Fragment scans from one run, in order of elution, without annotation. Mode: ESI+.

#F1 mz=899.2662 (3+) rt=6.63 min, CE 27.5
Mass,Rel. Int.
207.9427,11
309.2795,100
310.2820,14
551.8093,15
624.2292,13
655.0261,17
1311.1885,17
1793.5676,19
1800.8671,18
1917.2646,18
1970.0509,25
2249.5327,20

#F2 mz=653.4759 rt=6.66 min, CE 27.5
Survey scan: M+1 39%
Mass,Rel. Int.
54.9175,6
91.9497,20
92.9224,8
148.9641,7
317.2093,16
390.9455,9
408.3092,8
440.9324,8
653.4775,100

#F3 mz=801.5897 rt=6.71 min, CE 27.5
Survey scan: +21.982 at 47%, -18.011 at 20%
Mass,Rel. Int.
70.9757,3
86.0967,6
91.9506,5
104.1068,2
140.1330,3
167.2190,3
184.0741,100
185.0779,5
275.9840,3
281.0188,3

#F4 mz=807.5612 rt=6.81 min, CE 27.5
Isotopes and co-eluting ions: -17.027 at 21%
Mass,Rel. Int.
89.0600,10
91.9476,7
91.9534,11
133.0862,5
141.8963,4
184.0739,100
185.0775,28
186.0786,22
217.0011,4
309.2791,9
471.4675,4
522.0401,5
621.0739,5
770.6913,5

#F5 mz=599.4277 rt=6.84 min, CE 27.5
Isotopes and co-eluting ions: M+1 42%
Mass,Rel. Int.
91.9518,23
153.8657,5
167.9766,6
365.8213,7
599.4306,100

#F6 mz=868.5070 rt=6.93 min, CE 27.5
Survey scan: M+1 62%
Mass,Rel. Int.
82.9647,10
86.0966,28
91.9491,23
91.9544,13
146.9818,33
186.0378,10
292.3294,11
318.8990,10
354.0995,10
595.4806,12
617.4572,100
725.6232,12
741.4471,29
844.7949,14

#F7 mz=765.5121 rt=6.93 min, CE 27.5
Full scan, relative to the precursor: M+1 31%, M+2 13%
Mass,Rel. Int.
57.0398,9
67.8945,9
84.1183,10
86.0968,25
91.9502,29
91.9552,13
146.9824,14
160.9077,10
176.8220,10
187.1009,10
514.4619,100
638.4549,59

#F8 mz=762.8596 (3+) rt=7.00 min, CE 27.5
Mass,Rel. Int.
177.8165,5
184.0737,26
202.2482,6
237.2838,6
267.2996,8
290.9748,8
309.2801,100
310.2822,18
458.9645,9
481.2341,54
621.4925,12
715.4993,8
813.3650,8
881.1690,9
1200.2207,11
1218.3796,9
1417.0947,9

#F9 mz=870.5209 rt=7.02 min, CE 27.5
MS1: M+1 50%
Mass,Rel. Int.
86.0966,35
87.0447,4
91.9512,28
96.9838,4
121.1010,4
133.0860,5
141.8383,4
146.9823,92
293.2588,4
309.2807,8
355.3418,4
428.9635,4
435.0554,4
597.4913,24
619.4727,100
743.4678,30
802.5389,25

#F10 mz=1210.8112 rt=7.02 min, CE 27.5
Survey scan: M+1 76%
Mass,Rel. Int.
91.9477,4
91.9538,10
149.1579,2
203.1073,10
219.1747,3
249.1937,2
259.1700,100
259.1980,3
415.1773,4
471.2410,3
563.2259,3
780.8881,3
871.8829,2
1161.3564,3

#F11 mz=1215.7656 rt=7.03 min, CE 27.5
Mass,Rel. Int.
91.9479,16
91.9545,20
281.0064,5
295.9607,5
400.8711,6
763.8460,6
1034.8055,7
1144.1576,7
1215.7748,100

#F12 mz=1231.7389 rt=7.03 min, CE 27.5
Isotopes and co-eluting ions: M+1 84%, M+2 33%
Mass,Rel. Int.
91.9506,100
91.9557,31
94.0280,28
231.0450,27
250.8505,31
317.2523,26
432.9467,29

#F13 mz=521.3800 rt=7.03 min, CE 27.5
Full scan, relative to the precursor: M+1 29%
Mass,Rel. Int.
56.0185,25
57.0706,37
91.9527,100
104.1084,40
127.1120,34
134.1364,36
184.0736,45
196.0520,32
355.2856,70
385.0236,42
521.3782,54

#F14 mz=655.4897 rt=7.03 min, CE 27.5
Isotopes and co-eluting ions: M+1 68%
Mass,Rel. Int.
50.0603,10
50.9999,11
89.1229,13
91.9500,15
107.8948,13
120.9233,11
147.8238,12
283.1277,13
319.2258,20
550.9707,13
655.4907,100

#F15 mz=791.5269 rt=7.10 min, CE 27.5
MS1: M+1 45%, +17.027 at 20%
Mass,Rel. Int.
60.0524,5
67.9994,2
86.0968,27
89.0599,2
91.9495,8
91.9556,4
100.9616,2
119.0965,2
146.9822,14
184.0743,6
205.8092,3
235.7590,3
309.2788,3
363.1870,2
518.4930,3
540.4767,100
540.5600,4
574.4053,2
664.4695,55
723.5394,9
768.5795,4

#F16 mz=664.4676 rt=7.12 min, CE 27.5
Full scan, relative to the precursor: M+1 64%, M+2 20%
Mass,Rel. Int.
61.9972,12
91.9517,54
92.8885,16
146.9825,32
218.1095,13
224.1736,15
333.6689,15
341.3755,12
433.4498,15
457.1421,16
496.2703,20
540.4775,100
664.4616,46

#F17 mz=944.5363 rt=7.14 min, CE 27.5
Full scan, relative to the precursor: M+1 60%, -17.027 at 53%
Mass,Rel. Int.
80.0778,6
84.9870,6
86.0969,23
91.9518,31
133.0857,6
146.9821,36
354.2012,8
445.3951,7
693.4875,100
817.4731,16

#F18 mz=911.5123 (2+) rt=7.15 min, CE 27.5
Mass,Rel. Int.
152.3769,17
152.7447,12
162.4262,11
164.9296,11
299.0630,15
305.7397,14
348.6378,14
643.4719,100
767.4676,59
826.5420,34
942.8809,19

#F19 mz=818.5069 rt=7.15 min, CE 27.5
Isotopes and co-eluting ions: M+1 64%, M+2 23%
Mass,Rel. Int.
86.0970,26
91.9533,76
184.0740,100
222.0155,45
231.1313,25
324.1197,35
616.0794,31

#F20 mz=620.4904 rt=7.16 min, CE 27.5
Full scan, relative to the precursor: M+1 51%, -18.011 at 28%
Mass,Rel. Int.
61.8853,10
91.9480,14
91.9541,32
108.8998,12
348.2564,100
366.2698,62

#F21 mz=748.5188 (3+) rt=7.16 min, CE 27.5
Mass,Rel. Int.
164.4201,4
177.1119,4
184.0740,100
262.6226,5
309.2798,61
310.2843,11
621.6036,6
1475.2864,7

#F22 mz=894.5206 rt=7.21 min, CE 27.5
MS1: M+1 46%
Mass,Rel. Int.
86.0967,23
91.9517,18
146.9823,36
229.2566,3
387.4500,4
527.4059,4
605.6312,4
621.4926,10
643.4725,100
767.4670,28
826.5388,10
831.8231,4

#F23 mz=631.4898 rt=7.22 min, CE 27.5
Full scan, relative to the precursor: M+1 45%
Mass,Rel. Int.
56.0604,13
90.9615,14
91.9529,32
243.7384,17
631.4911,100

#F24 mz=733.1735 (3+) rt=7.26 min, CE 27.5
Mass,Rel. Int.
176.6695,5
184.0739,100
185.0777,11
195.9940,5
242.8225,5
250.5281,6
309.2793,96
379.1306,6
438.6241,7
648.8008,8
813.0769,8

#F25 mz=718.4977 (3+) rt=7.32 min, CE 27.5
Mass,Rel. Int.
152.3423,7
168.5213,6
184.0743,11
260.3904,10
309.2792,100
310.9987,9
430.1631,11
456.7227,10
472.9685,10
618.7468,12
923.4933,13
1737.4203,12

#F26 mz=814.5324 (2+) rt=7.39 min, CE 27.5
Mass,Rel. Int.
112.9580,7
122.6596,6
135.1539,7
142.4400,7
146.9824,18
169.0765,7
170.9432,8
178.9238,8
184.0738,100
187.4970,8
188.1542,8
188.7058,8
193.1228,9
206.6054,9
285.1883,9
375.6174,12
430.7664,13
631.4703,53
699.0354,13
991.2957,16
1201.4658,15

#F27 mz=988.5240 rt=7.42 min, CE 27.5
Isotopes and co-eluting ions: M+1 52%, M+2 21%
Mass,Rel. Int.
86.0364,10
86.0966,34
89.9324,9
91.9495,29
91.9548,14
146.9827,47
147.1809,10
202.0476,10
213.1826,12
217.2478,11
309.2163,11
525.4728,12
669.4856,100
793.4670,30
852.5559,14

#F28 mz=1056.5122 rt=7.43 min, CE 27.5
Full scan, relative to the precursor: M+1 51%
Mass,Rel. Int.
86.0969,26
91.9491,31
91.9551,26
146.9056,14
316.8024,17
460.6732,16
484.5146,18
669.4871,100
793.4807,35
800.0901,18
852.5543,25

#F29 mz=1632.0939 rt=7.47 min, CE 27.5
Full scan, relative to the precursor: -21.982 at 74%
Mass,Rel. Int.
113.1303,13
115.1051,12
115.5991,12
116.1833,11
139.5402,13
146.9816,54
164.9902,15
180.6797,13
193.4278,16
459.2053,23
619.4760,51
669.4845,100
743.4611,35
793.4718,27
1179.8547,30

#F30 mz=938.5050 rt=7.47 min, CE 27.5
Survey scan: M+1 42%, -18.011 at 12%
Mass,Rel. Int.
75.8815,12
86.0968,27
89.9792,10
91.9512,100
96.8883,11
146.9823,64
309.2803,14
329.9898,11
549.4324,13
619.4733,96
670.4921,19
700.6332,13
743.4564,26
802.5330,21

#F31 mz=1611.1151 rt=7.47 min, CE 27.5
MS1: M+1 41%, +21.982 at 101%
Mass,Rel. Int.
118.9585,4
126.9834,5
181.9140,5
184.0739,100
185.0789,8
244.1136,6
251.5145,7
267.6789,6
285.3717,6
395.5204,7
443.6868,7

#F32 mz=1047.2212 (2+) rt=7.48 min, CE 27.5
Mass,Rel. Int.
184.2523,6
206.3597,7
212.6714,8
309.2794,100
310.2846,11
456.6387,10
669.4872,13
798.6513,12
903.6807,12
1426.9174,14

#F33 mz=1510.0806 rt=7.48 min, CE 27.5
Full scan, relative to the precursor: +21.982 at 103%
Mass,Rel. Int.
114.9577,6
124.1749,7
129.1856,7
137.5212,8
173.9579,7
184.0737,100
280.7386,8
416.0517,8
492.6118,8
513.5848,9
537.2183,9
1125.9316,9
1272.9189,10
1300.5455,9

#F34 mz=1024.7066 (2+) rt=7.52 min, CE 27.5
Mass,Rel. Int.
150.8814,5
168.0924,5
171.4479,7
182.8583,5
235.1702,6
285.3767,8
309.2793,100
310.2836,16
334.1739,6
371.8785,8
668.2067,8
1241.6539,9

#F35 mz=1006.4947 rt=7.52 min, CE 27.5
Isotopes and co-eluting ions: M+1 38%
Mass,Rel. Int.
91.9518,100
105.9765,22
132.9644,19
143.0478,17
146.9823,24
373.9010,21
514.8172,21
619.4703,96
743.4658,31
802.5351,38

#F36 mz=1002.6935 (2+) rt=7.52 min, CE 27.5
Mass,Rel. Int.
144.2567,5
165.0706,6
173.8578,6
177.1124,8
193.8039,6
309.2796,100
452.0659,10
658.4291,9
669.4880,14
711.0944,9
720.1360,10
866.4919,13
1023.1446,11
1207.4998,12

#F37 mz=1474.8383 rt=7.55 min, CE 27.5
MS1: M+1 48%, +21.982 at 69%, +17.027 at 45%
Mass,Rel. Int.
112.9846,37
186.0767,43
204.0871,91
264.2691,100
405.9332,34
525.2755,34
628.3178,33
721.6391,40
933.6730,37
1072.7802,38

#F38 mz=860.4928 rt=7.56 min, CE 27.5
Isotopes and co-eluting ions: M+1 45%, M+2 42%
Mass,Rel. Int.
86.0967,51
91.9520,43
130.8934,23
146.9821,100
166.0869,22
230.9847,25
595.4728,45
619.4686,91
714.0694,23
719.4628,33
733.3837,22
778.5326,30

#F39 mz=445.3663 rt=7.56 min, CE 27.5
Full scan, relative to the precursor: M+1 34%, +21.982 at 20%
Mass,Rel. Int.
56.8910,33
57.0705,57
71.0863,49
81.0700,44
91.9511,100
97.1013,44
139.0762,75
163.1482,44
218.2438,43
262.2028,43
338.1266,46
445.3662,68

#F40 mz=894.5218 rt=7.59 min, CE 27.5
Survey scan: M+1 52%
Mass,Rel. Int.
69.1002,8
86.0968,27
91.9484,21
91.9544,20
146.9823,56
153.1448,10
202.1347,9
368.3458,10
514.0303,10
530.1622,10
643.4701,100
687.4408,12
743.4232,12
767.4554,34
767.5883,11
806.8660,10

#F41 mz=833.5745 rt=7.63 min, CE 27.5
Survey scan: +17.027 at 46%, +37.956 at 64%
Mass,Rel. Int.
78.9228,2
86.0969,3
91.9507,13
116.9425,3
119.8874,3
184.0740,100
185.0777,24
186.0784,14
349.3009,3
429.1485,3

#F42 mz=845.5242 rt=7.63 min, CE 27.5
Mass,Rel. Int.
67.9417,20
86.0968,55
91.9481,39
91.9540,52
162.9561,100
335.7983,23
786.4472,28
807.7182,21

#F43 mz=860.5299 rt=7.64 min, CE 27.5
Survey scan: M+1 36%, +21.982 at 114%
Mass,Rel. Int.
86.0966,37
91.9528,75
118.0537,15
146.9822,99
184.0739,19
404.1282,18
532.6964,17
573.4829,20
595.4735,100
636.0522,19

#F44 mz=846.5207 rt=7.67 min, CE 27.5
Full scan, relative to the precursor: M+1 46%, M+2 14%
Mass,Rel. Int.
86.0967,35
91.9484,3
91.9541,3
95.0860,2
146.9822,100
162.9560,3
184.0737,3
237.2211,2
465.2386,3
573.4892,24
595.4718,90
719.4637,33
778.5376,25

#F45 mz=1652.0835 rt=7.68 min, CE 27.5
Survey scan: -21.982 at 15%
Mass,Rel. Int.
146.9825,55
150.0967,7
153.7925,8
192.2900,9
230.0499,9
236.3243,9
250.2208,12
387.0685,11
446.5173,13
483.8061,11
595.4735,63
596.4825,26
645.4872,100
646.4923,44
719.4646,28
769.4808,43
770.4880,28
778.5389,40
828.5558,33
829.5622,17
1313.8901,13
1348.8147,14
1369.2443,13

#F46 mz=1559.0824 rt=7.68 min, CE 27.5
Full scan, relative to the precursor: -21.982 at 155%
Mass,Rel. Int.
129.7252,12
133.4048,12
146.9820,91
154.2121,12
169.9513,14
184.0744,48
198.0894,22
201.3982,15
223.1131,15
226.6184,15
330.6455,18
361.7901,21
428.0060,20
488.1017,21
573.4926,25
595.4713,100
596.4727,23
619.4754,41
620.4745,67
645.4940,82
719.4724,39
779.5455,29
1087.0197,26
1219.7932,23

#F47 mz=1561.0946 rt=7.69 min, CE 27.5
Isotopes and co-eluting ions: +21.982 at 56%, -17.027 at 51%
Mass,Rel. Int.
108.2273,4
112.0127,3
146.9814,17
149.2540,4
152.1033,4
184.0740,100
256.5123,6
355.3283,6
540.6573,7
595.4738,16
596.4739,10
620.4769,8
645.4887,12
647.5016,9
719.4680,9
1053.7272,8

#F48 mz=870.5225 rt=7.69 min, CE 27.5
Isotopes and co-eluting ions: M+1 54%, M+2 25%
Mass,Rel. Int.
86.0968,44
86.9576,14
90.0009,17
91.9503,63
91.9555,16
126.1029,16
146.9823,50
448.5226,16
587.9606,16
619.4693,100
743.4615,32
779.1116,18
786.7761,17

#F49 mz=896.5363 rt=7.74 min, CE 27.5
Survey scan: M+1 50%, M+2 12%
Mass,Rel. Int.
86.0967,27
91.9489,5
91.9554,3
146.9822,47
337.2747,7
489.2375,3
623.5046,10
645.4875,100
769.4802,27
828.5529,12

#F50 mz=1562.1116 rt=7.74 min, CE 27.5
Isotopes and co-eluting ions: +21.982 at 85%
Mass,Rel. Int.
125.0001,3
184.0740,100
645.4868,5
756.5539,3
806.5698,3

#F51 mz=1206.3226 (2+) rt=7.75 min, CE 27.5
Mass,Rel. Int.
198.0897,3
202.7719,2
207.8017,2
337.2774,3
422.8944,3
573.4885,5
595.4700,38
596.4781,8
623.5045,7
645.4878,100
646.4907,27
719.4644,23
720.4734,5
731.9727,3
769.4803,40
770.4864,11
778.5424,19
779.5431,8
828.5547,36
829.5592,15

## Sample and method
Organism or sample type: Mus musculus
Mass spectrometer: Thermo Q Exactive Orbitrap
Medium: control diet
Material: blood plasma
Treatment: vehicle
Run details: diet: ctrl; chromatography: Reversed phase; Thermo Acclaim C30 (150 x 2.1mm,3um)
Title: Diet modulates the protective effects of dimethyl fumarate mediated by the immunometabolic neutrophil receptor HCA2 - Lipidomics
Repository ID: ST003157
